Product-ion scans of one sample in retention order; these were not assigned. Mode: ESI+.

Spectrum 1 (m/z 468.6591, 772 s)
73.988|5
97.136|4
110.106|5
124.123|6
163.197|5
167.061|4
181.129|6
197.162|5
247.208|6
295.245|6
311.192|4
341.331|4
345.305|4
362.395|4
377.773|4
378.360|5
395.397|4
451.653|5
465.665|5
466.539|5
466.680|100
466.743|8
468.660|62

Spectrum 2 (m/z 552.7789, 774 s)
113.027|17
127.126|19
141.170|20
159.018|21
177.228|18
191.162|20
254.310|26
367.389|22
464.662|100
465.663|32
482.679|39
492.703|47
493.710|51
494.724|20
494.790|20
506.725|32
520.743|80
534.734|55
536.737|25
549.770|27
550.634|17
550.798|61
552.786|63

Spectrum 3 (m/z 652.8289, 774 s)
135.160|55
176.118|67
181.218|75
205.004|85
231.163|57
240.792|67
261.844|64
351.231|59
355.435|56
362.066|65
363.854|77
455.652|69
482.681|57
489.673|69
494.739|100
520.754|79
521.748|77
522.746|89
536.737|91
539.769|68
566.805|55
578.203|59
634.846|55
635.826|59

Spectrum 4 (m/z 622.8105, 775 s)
97.107|29
113.107|29
137.183|25
140.119|23
193.066|30
193.182|25
217.196|25
219.853|26
255.221|29
287.245|28
383.444|29
417.383|26
492.334|33
492.703|38
493.714|33
494.118|26
494.730|45
510.714|37
511.717|29
520.747|100
536.749|25
604.790|47
606.844|26
618.825|23
619.789|58
620.720|39
620.755|33
620.804|42

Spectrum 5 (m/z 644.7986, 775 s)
110.109|9
111.122|8
111.152|9
121.026|10
124.127|9
162.104|7
165.166|7
206.199|8
208.165|7
263.330|7
267.209|8
279.242|8
300.257|8
335.364|8
349.349|8
357.226|8
366.259|9
391.439|7
440.321|7
471.530|9
482.692|7
588.402|11
591.270|7
597.416|8
603.808|7
616.982|8
642.815|8
644.796|100

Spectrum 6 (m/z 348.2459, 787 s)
108.088|5
109.089|5
123.094|6
124.097|4
124.946|10
126.056|5
135.100|6
146.089|6
148.098|28
148.126|5
149.101|5
165.125|5
166.114|5
174.085|6
185.062|5
194.975|5
203.150|7
206.159|19
207.162|5
209.126|6
230.161|100
231.162|20
231.200|6
232.161|5
249.167|5
265.300|5
266.165|5
322.041|5

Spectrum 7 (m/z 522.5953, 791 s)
109.100|5
116.083|5
116.115|4
184.075|4
185.110|5
205.106|6
227.120|4
230.138|4
254.898|4
270.874|4
270.982|5
282.314|5
287.877|5
320.132|5
339.289|5
343.251|4
360.752|4
398.164|4
454.138|4
466.257|5
492.846|8
500.252|4
506.532|4
510.840|6
513.395|4
520.291|4
520.581|6
522.597|100

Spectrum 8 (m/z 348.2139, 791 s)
64.075|9
107.056|7
124.089|8
130.879|6
138.129|6
140.065|8
148.085|44
149.106|9
156.067|7
164.936|14
166.096|7
188.094|7
200.129|8
202.139|7
206.140|9
207.124|21
208.129|7
216.125|6
229.177|8
230.141|100
230.175|13
231.139|24
232.132|7
233.102|7
248.154|7
249.138|10
307.181|9
321.211|7

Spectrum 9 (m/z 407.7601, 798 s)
159.061|28
163.014|68
174.831|32
181.960|30
184.074|100
214.917|39
215.042|29
264.277|34
295.193|41
313.205|58
321.232|39
331.223|48
332.144|31
332.216|31
332.868|29
333.156|30
333.168|31
334.173|30
335.165|84
336.177|33
337.195|66
348.364|29
352.177|30
353.088|31
354.186|29
355.187|44
361.205|48
364.902|31

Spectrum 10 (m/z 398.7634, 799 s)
125.000|7
163.016|7
181.027|18
184.075|13
216.923|5
232.927|6
250.941|5
271.144|5
295.191|8
296.195|5
313.208|11
314.215|5
319.195|39
320.200|10
321.209|13
322.345|4
331.213|15
337.206|100
338.208|20
339.219|35
340.219|12
349.226|7
350.236|5
355.217|23
357.233|28
358.234|5
374.849|6
379.273|6

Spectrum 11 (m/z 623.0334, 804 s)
78.086|38
115.084|46
153.133|45
184.073|35
264.920|41
300.932|44
313.280|36
384.297|58
391.871|51
416.931|36
424.859|36
438.808|48
439.416|37
443.848|42
448.067|38
466.746|48
466.849|37
471.192|44
476.011|48
477.985|62
478.348|41
540.011|87
564.180|36
567.954|39
577.507|49
589.226|37
619.749|36
623.038|100

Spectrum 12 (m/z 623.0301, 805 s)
199.137|23
200.159|23
289.951|31
296.141|28
331.933|25
342.960|22
350.823|29
359.035|24
376.972|23
386.838|23
393.967|25
396.868|31
406.854|24
421.820|22
453.917|23
469.330|40
470.869|28
529.709|25
532.517|23
539.245|33
539.999|25
540.043|63
541.999|28
552.812|38
558.034|26
570.938|24
621.254|27
623.036|100

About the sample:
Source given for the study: Pseudomonas aeruginosa group
Acquired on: maXis
Material: sputum culture in artificial CF medium
Setting: pH 85
Title: WinCF pH Experiments
Repository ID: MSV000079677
